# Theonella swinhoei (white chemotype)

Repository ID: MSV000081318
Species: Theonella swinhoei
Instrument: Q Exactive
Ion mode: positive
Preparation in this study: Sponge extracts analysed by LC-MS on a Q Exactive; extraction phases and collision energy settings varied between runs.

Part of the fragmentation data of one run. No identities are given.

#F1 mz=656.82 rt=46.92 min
149.023[137] 157.122[408] 159.138[97] 175.133[1000] 176.136[89] 227.200[324] 233.174[480] 234.178[67] 251.185[65] 291.216[96] 299.061[77] 307.263[140] 312.326[99] 367.268[61] 447.291[66] 505.334[83] 563.375[76] 621.417[69]

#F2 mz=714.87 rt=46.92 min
149.023[261] 157.122[416] 159.138[97] 171.138[203] 175.133[1000] 176.136[102] 227.200[564] 233.175[562] 234.178[64] 291.216[114] 299.061[69] 307.263[290] 309.227[69] 326.341[64] 342.196[101] 367.268[77] 563.375[63] 621.416[71]

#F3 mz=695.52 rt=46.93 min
149.023[132] 157.122[438] 171.138[172] 175.133[1000] 185.153[125] 227.200[261] 233.175[559] 255.231[141] 269.248[155] 291.216[127] 307.263[151] 367.269[90] 389.250[113] 447.292[152] 505.334[164] 563.376[136] 621.417[138] 679.460[123]

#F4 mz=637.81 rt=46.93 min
133.086[129] 149.023[414] 157.122[384] 171.102[122] 171.138[118] 175.133[1000] 199.169[182] 227.200[313] 233.174[445] 255.231[153] 283.263[111] 291.216[112] 312.325[119] 389.250[122] 447.292[143] 505.336[111] 563.376[108] 621.417[121]

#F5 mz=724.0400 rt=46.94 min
157.122[450] 159.138[91] 171.138[94] 175.133[1000] 176.136[105] 199.169[158] 227.200[338] 233.175[424] 255.232[96] 291.216[95] 307.263[205] 389.252[106] 413.266[273] 447.292[134] 505.334[125] 563.377[144] 621.422[127] 679.458[127]

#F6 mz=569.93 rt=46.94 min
157.122[402] 159.138[70] 175.133[1000] 182.191[74] 212.237[134] 224.237[118] 227.179[49] 227.200[708] 228.203[173] 233.174[365] 251.184[51] 283.949[114] 309.227[51] 313.274[70] 422.802[136] 551.513[183] 552.515[144] 563.377[49]

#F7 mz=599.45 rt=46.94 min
133.086[95] 149.023[150] 157.122[342] 159.138[67] 175.133[753] 176.136[59] 227.200[142] 233.174[281] 255.232[104] 299.061[242] 300.062[164] 301.059[229] 302.060[65] 307.264[71] 397.388[68] 447.294[63] 597.433[1000] 599.441[146]

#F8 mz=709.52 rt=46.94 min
147.117[75] 149.023[723] 150.027[97] 157.122[346] 159.138[88] 171.138[146] 175.133[897] 176.137[101] 197.153[79] 199.169[240] 227.200[1000] 228.204[174] 233.174[405] 255.232[214] 256.236[97] 291.216[78] 299.061[79] 307.263[234]

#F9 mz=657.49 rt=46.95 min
149.023[80] 157.122[392] 159.138[67] 175.133[1000] 176.136[96] 227.200[312] 228.203[60] 233.175[424] 291.216[103] 307.263[119] 309.228[73] 367.271[66] 389.249[71] 447.292[83] 505.335[85] 563.377[90] 621.417[94] 655.472[107]

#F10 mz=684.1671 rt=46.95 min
149.023[319] 157.122[414] 175.133[1000] 176.136[113] 223.064[105] 225.043[115] 227.200[132] 233.174[523] 285.009[210] 291.216[118] 299.061[155] 307.262[261] 312.326[327] 355.069[156] 359.028[377] 360.029[118] 489.282[112] 563.376[109]

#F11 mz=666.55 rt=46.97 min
147.117[38] 149.023[1000] 149.132[34] 150.027[100] 161.133[36] 167.034[61] 171.138[110] 199.169[67] 227.200[388] 228.204[81] 284.294[47]

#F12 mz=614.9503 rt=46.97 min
175.133[1000] 176.136[103] 223.063[264] 224.064[114] 225.042[248] 226.043[105] 227.200[319] 233.175[470] 285.008[114] 299.061[874] 300.062[711] 301.059[558] 302.060[110] 307.262[127] 355.069[319] 356.070[375] 357.068[340] 358.068[112]

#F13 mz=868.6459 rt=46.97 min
133.086[96] 149.023[99] 157.122[161] 159.138[46] 171.138[760] 172.141[107] 175.133[352] 199.169[63] 227.200[773] 228.204[122] 233.174[135] 255.231[51] 283.263[1000] 284.266[219] 291.216[32] 299.061[39] 307.263[94] 449.338[88]

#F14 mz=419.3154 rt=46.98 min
57.071[396] 71.086[746] 72.090[45] 85.102[400] 149.023[1000] 150.027[92]

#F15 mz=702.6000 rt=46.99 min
149.023[321] 157.122[38] 167.034[36] 175.133[114] 223.064[44] 225.042[33] 233.174[51] 285.009[99] 299.061[94] 312.326[1000] 313.329[232] 355.069[112] 356.070[39] 359.028[118] 360.029[35]

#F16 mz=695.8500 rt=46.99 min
149.023[186] 157.122[396] 171.138[170] 175.133[1000] 176.137[126] 227.200[205] 233.174[526] 255.232[114] 269.247[181] 307.263[176] 312.327[145] 385.245[100] 389.249[105] 447.293[132] 505.333[116] 563.377[109] 621.420[99] 679.459[107]

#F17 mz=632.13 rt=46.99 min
133.086[144] 149.023[526] 157.122[385] 159.138[76] 175.133[1000] 176.136[95] 213.185[168] 227.200[349] 228.204[95] 233.175[448] 251.185[66] 285.009[69] 287.007[67] 291.214[96] 307.263[122] 312.326[246] 355.070[64] 357.068[83]

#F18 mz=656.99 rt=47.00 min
149.023[125] 157.122[388] 159.138[80] 173.117[64] 175.133[1000] 176.137[105] 227.201[360] 233.175[442] 234.178[59] 291.217[103] 307.263[105] 309.228[62] 312.326[168] 367.268[69] 505.335[61] 563.375[55] 621.417[62] 655.472[67]

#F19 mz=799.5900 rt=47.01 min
199.169[39] 227.200[1000] 228.204[458] 229.206[56] 255.231[41]

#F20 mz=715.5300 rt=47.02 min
149.023[222] 157.122[338] 159.138[96] 171.138[181] 175.133[1000] 176.136[96] 227.200[859] 228.204[119] 233.175[470] 234.178[68] 291.215[102] 299.060[62] 307.263[250] 312.325[94] 367.269[67] 505.333[89] 621.418[104] 679.459[93]

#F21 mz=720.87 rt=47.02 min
149.023[199] 157.122[385] 159.138[88] 175.133[1000] 176.137[87] 227.200[111] 233.175[531] 234.178[73] 291.214[124] 307.263[161] 309.227[67] 312.326[230] 314.269[79] 447.292[103] 505.336[110] 563.376[128] 621.417[150] 679.460[150]

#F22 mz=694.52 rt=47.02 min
149.023[137] 155.010[110] 157.122[379] 159.138[94] 171.138[160] 175.133[1000] 176.136[82] 227.200[187] 233.174[469] 234.178[67] 255.233[78] 269.247[142] 291.216[120] 307.263[145] 309.226[86] 312.326[117] 367.268[83] 435.383[96]

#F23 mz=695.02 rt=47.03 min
149.023[136] 155.010[149] 157.122[385] 159.138[99] 171.138[199] 175.133[1000] 176.136[97] 227.200[237] 233.174[484] 269.247[174] 291.216[114] 307.263[159] 312.326[181] 435.382[158] 447.293[101] 505.333[113] 563.376[117] 621.418[106]

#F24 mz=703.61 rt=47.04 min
149.023[285] 167.034[34] 175.133[69] 233.174[38] 285.009[56] 299.061[48] 312.326[1000] 313.329[255] 314.332[31] 355.069[58] 359.028[58]

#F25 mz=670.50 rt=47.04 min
149.023[94] 157.122[169] 175.133[459] 225.043[94] 227.200[1000] 228.204[386] 229.206[128] 233.174[233] 285.009[241] 299.061[214] 307.263[95] 312.326[586] 313.329[136] 355.069[245] 356.070[96] 359.028[186] 360.029[84] 361.026[72]

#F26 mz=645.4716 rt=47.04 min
149.023[119] 157.122[380] 159.138[81] 173.118[63] 175.133[1000] 176.136[94] 227.201[95] 233.174[417] 234.178[70] 291.216[112] 307.262[134] 309.228[61] 312.325[464] 313.329[77] 447.291[64] 505.336[91] 563.377[60] 621.419[89]

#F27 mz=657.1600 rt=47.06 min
149.023[150] 157.122[393] 159.138[88] 175.133[1000] 176.136[99] 185.153[63] 227.200[320] 233.175[446] 234.178[59] 251.185[71] 291.217[105] 299.062[69] 307.263[104] 309.228[65] 312.326[223] 313.330[69] 447.294[61] 621.418[59]

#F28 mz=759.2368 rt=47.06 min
157.122[351] 175.133[1000] 176.136[103] 184.073[213] 227.200[577] 233.175[542] 291.216[139] 299.061[253] 307.263[322] 311.294[120] 312.326[291] 323.258[168] 355.069[113] 359.028[159] 449.339[117] 562.310[125] 737.503[103] 757.539[125]

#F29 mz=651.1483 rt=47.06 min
157.122[71] 175.133[178] 213.185[89] 227.200[1000] 228.204[200] 233.175[82] 307.263[33] 312.326[93]

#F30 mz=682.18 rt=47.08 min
149.023[37] 157.122[95] 175.133[242] 199.169[42] 227.200[80] 233.174[123] 255.232[30] 291.216[31] 307.263[55] 312.326[1000] 313.329[224] 679.460[41]

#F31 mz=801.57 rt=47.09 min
167.034[29] 175.133[30] 199.169[21] 200.172[10] 227.200[278] 228.204[247] 229.206[114] 230.209[25] 233.174[17] 255.232[18] 256.235[14] 301.141[19] 307.262[18] 312.325[22] 409.345[11] 413.266[74] 441.297[12] 801.569[1000]

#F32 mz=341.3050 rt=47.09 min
55.055[146] 57.034[167] 57.071[1000] 67.055[213] 69.071[688] 71.086[791] 81.070[370] 83.086[344] 85.102[450] 89.060[121] 95.086[500] 97.102[317] 99.008[140] 109.102[292] 111.117[137] 121.101[86] 123.117[154] 177.127[109]

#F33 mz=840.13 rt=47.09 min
117.091[136] 149.023[37] 157.122[45] 171.138[98] 175.133[82] 199.169[125] 227.200[1000] 228.204[119] 233.175[31] 255.231[128] 283.263[147] 449.340[34]

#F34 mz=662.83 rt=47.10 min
149.023[96] 157.122[371] 159.138[95] 175.133[1000] 176.136[89] 227.200[193] 233.174[502] 255.232[100] 291.216[135] 307.263[151] 309.278[107] 311.294[145] 312.326[209] 447.293[94] 495.265[133] 505.334[82] 563.376[99] 621.417[108]

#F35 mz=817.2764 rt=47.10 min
175.133[550] 176.136[62] 219.174[299] 233.174[335] 285.010[94] 291.216[75] 299.061[140] 307.263[211] 312.326[1000] 313.329[206] 355.070[88] 359.028[121] 505.334[61] 563.378[81] 679.459[72] 737.499[78] 795.540[89] 815.557[69]

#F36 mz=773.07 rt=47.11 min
175.133[1000] 176.136[122] 184.073[310] 199.169[77] 227.200[83] 233.175[503] 234.178[85] 291.217[132] 301.142[80] 307.263[265] 312.326[377] 313.329[97] 339.325[99] 383.204[75] 385.245[67] 413.266[346] 414.270[108] 771.518[104]

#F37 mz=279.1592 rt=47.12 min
57.071[178] 71.086[35] 95.086[33] 117.946[32] 118.943[196] 136.953[123] 141.000[45] 149.023[1000] 150.027[93] 160.989[168] 179.000[346] 219.048[47]

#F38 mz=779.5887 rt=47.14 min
57.034[37] 59.050[195] 117.091[34] 199.169[98] 227.200[1000] 228.204[153] 255.231[98]

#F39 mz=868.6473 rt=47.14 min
133.086[120] 149.023[119] 157.122[224] 171.138[426] 172.141[71] 175.133[418] 199.169[101] 227.200[1000] 228.204[147] 233.175[171] 255.231[97] 283.263[450] 284.266[100] 307.263[134] 309.278[90] 312.326[164] 347.177[72] 449.338[65]

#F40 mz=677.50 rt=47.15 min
227.201[287] 233.174[884] 234.178[151] 251.184[102] 269.247[139] 284.294[111] 291.217[169] 307.263[326] 309.227[132] 311.294[1000] 312.296[126] 312.326[863] 313.329[171] 349.258[105] 451.230[109] 505.331[125] 563.379[108] 621.417[151]

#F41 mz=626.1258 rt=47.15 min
149.023[32] 157.122[36] 175.133[86] 227.200[126] 233.174[43] 312.326[1000] 313.329[713] 314.332[106] 355.069[40]

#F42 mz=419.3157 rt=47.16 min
57.071[418] 71.086[861] 72.090[50] 85.102[442] 149.023[1000] 150.027[87]

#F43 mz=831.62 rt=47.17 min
175.133[690] 184.074[87] 219.174[312] 227.200[127] 233.174[350] 291.215[83] 299.061[96] 301.141[163] 307.263[319] 312.326[1000] 313.329[176] 323.259[62] 355.069[82] 413.266[680] 414.269[186] 440.410[150] 441.297[661] 442.301[204]

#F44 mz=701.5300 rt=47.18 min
149.023[242] 312.326[1000] 313.329[161]

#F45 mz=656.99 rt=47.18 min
149.023[120] 157.122[382] 159.138[96] 173.117[70] 175.133[1000] 176.136[105] 185.153[88] 227.200[326] 233.174[390] 234.178[77] 251.184[75] 291.215[107] 307.263[121] 312.326[505] 313.329[146] 367.268[66] 563.378[67] 655.474[87]

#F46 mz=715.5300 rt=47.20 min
149.023[224] 155.010[105] 157.122[396] 159.138[92] 175.133[1000] 176.136[101] 227.200[752] 228.204[118] 233.175[511] 265.008[96] 283.019[211] 291.216[113] 307.263[163] 312.326[464] 313.329[121] 367.268[94] 436.385[166] 537.331[162]

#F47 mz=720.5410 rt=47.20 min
149.023[344] 157.122[324] 159.138[76] 175.133[875] 176.136[78] 227.200[75] 233.175[437] 291.214[101] 307.263[156] 312.326[1000] 313.329[205] 314.269[138] 367.269[67] 447.293[77] 505.335[76] 563.376[87] 621.418[90] 679.458[105]

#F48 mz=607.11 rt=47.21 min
133.086[151] 149.023[65] 149.133[47] 157.122[319] 159.138[70] 171.138[55] 175.133[653] 176.136[68] 227.200[264] 233.174[281] 250.253[191] 251.185[55] 291.216[61] 307.262[51] 309.226[57] 312.326[1000] 313.329[172] 563.374[49]

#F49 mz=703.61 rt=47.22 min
149.023[271] 175.133[39] 312.326[1000] 313.329[264] 314.332[32]

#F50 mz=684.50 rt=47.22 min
149.023[70] 157.122[117] 175.133[300] 225.043[43] 233.175[145] 285.009[69] 299.061[55] 307.263[65] 312.326[1000] 313.329[297] 314.332[37] 355.069[57] 359.028[116] 447.292[43] 505.334[38] 563.376[43] 621.419[43] 679.461[46]

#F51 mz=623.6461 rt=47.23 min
57.034[42] 59.050[217] 87.045[32] 117.091[39] 227.201[30] 312.326[1000] 313.329[242]

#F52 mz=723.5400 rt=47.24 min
157.122[403] 175.133[1000] 176.136[98] 199.169[107] 227.200[245] 233.174[437] 291.217[92] 301.140[227] 307.263[185] 312.326[500] 313.329[146] 314.268[89] 367.268[98] 413.266[892] 414.270[160] 505.334[92] 563.376[125] 621.421[127]

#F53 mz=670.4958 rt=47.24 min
149.023[51] 157.122[139] 171.138[65] 175.133[336] 223.063[45] 225.042[56] 227.200[527] 228.204[45] 233.174[168] 285.009[158] 299.061[136] 307.263[79] 312.326[1000] 313.329[255] 355.069[163] 356.070[61] 359.028[109] 360.028[45]

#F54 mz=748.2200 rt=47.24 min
157.122[378] 175.133[1000] 184.073[344] 224.237[173] 227.200[641] 233.174[502] 238.253[111] 242.248[131] 252.268[155] 291.216[122] 299.061[117] 307.263[256] 312.326[774] 313.329[162] 396.250[123] 568.271[172] 569.270[196] 577.530[125]

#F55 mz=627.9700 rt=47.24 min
149.023[179] 157.122[187] 175.133[409] 223.063[120] 225.043[77] 227.200[973] 228.204[148] 233.175[168] 285.009[217] 299.061[121] 307.263[66] 312.326[591] 313.329[1000] 314.332[581] 315.335[76] 355.070[259] 356.070[90] 359.028[120]

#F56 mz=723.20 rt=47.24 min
157.122[458] 175.133[1000] 176.136[106] 199.169[122] 227.200[233] 233.174[468] 291.213[98] 301.141[219] 307.262[157] 312.326[394] 314.268[129] 413.266[793] 414.270[114] 447.292[117] 505.336[133] 563.374[135] 621.418[110] 679.459[102]

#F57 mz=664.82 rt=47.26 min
157.122[189] 159.138[42] 175.133[396] 176.136[49] 227.200[1000] 233.175[169] 255.232[71] 291.216[43] 307.262[37] 312.326[125] 359.028[96] 367.268[31] 447.292[35] 495.264[37]

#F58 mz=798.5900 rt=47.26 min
199.169[570] 200.173[90] 227.200[1000] 228.204[211] 255.232[667] 256.235[148] 312.326[37]

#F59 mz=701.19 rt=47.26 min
149.023[244] 175.133[31] 312.326[1000] 313.329[121]

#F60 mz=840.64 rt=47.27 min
117.091[93] 171.138[798] 172.141[96] 175.133[61] 199.169[43] 227.200[428] 228.204[51] 255.232[44] 283.263[1000] 284.266[177] 312.326[46]

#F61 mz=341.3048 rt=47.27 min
55.055[157] 57.034[168] 57.071[1000] 67.055[233] 69.071[599] 71.086[871] 81.071[381] 83.086[414] 85.102[486] 89.060[136] 95.086[547] 97.102[378] 99.008[181] 109.102[328] 111.117[196] 121.101[124] 177.128[186] 339.345[124]

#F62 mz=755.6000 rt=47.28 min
227.200[1000] 228.204[518] 229.206[68]

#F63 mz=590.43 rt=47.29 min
163.148[68] 171.138[148] 175.133[663] 176.136[65] 199.169[165] 219.211[95] 227.200[345] 233.175[304] 234.178[46] 237.221[56] 250.253[89] 255.232[228] 283.262[69] 291.212[53] 307.263[99] 312.326[1000] 313.329[241] 441.296[93]

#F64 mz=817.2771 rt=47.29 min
175.133[468] 219.174[728] 220.178[112] 233.174[240] 285.009[102] 291.217[60] 299.062[132] 307.263[150] 312.326[1000] 313.329[186] 355.070[105] 359.028[118] 563.377[62] 621.417[66] 679.460[69] 737.501[77] 795.544[73] 815.559[56]

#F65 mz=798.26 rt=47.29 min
167.034[47] 175.133[30] 199.169[792] 200.173[125] 227.200[1000] 228.204[189] 255.232[846] 256.235[190] 312.325[37]

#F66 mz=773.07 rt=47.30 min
175.133[1000] 176.136[61] 184.073[413] 199.169[162] 227.200[136] 233.175[463] 291.215[103] 301.140[145] 307.264[277] 309.225[57] 312.326[323] 313.328[101] 339.325[138] 385.244[95] 413.266[482] 414.270[244] 621.416[54] 771.516[110]

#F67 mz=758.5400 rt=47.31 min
157.122[38] 175.133[101] 223.064[24] 225.043[32] 227.201[122] 228.204[104] 229.206[55] 230.209[19] 233.175[59] 285.009[47] 299.062[115] 300.061[23] 307.262[24] 312.326[41] 344.976[25] 355.070[48] 359.028[88] 758.547[1000]

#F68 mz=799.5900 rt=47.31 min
167.034[328] 168.037[30] 175.133[75] 199.169[824] 200.172[337] 227.200[1000] 228.204[513] 255.232[858] 256.235[497] 257.237[68] 307.262[49] 312.326[187] 313.327[47] 375.207[30]

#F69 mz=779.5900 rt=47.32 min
175.133[99] 199.169[790] 200.173[108] 227.200[1000] 228.204[143] 255.232[917] 256.235[152] 285.009[189] 286.009[98] 299.061[157] 300.062[98] 301.059[78] 355.069[159] 356.070[121] 357.067[116] 359.028[144] 360.029[119] 361.026[110]

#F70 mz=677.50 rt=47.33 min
149.023[355] 157.122[448] 159.138[87] 171.138[106] 173.132[151] 175.133[1000] 176.136[127] 227.200[213] 233.174[416] 234.178[75] 269.246[95] 291.217[94] 307.263[182] 311.294[84] 312.326[598] 313.330[110] 447.291[103] 505.332[89]

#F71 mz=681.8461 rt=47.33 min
149.023[45] 157.122[106] 175.133[272] 199.169[47] 227.200[85] 233.174[136] 291.216[31] 307.263[51] 312.326[1000] 313.329[185] 413.266[34] 495.264[33] 679.460[74]

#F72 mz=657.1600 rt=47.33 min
144.175[98] 149.023[73] 157.122[436] 159.138[109] 175.133[1000] 176.136[102] 185.153[75] 227.200[466] 228.204[75] 233.174[471] 234.177[72] 291.217[106] 307.262[137] 312.326[263] 313.330[75] 447.291[90] 563.378[69] 621.416[84]

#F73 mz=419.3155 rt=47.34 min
57.071[342] 71.086[689] 72.090[50] 85.102[367] 149.023[1000] 150.027[78]

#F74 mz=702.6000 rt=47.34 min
149.023[276] 175.133[35] 312.326[1000] 313.329[224] 355.070[33] 359.028[30]
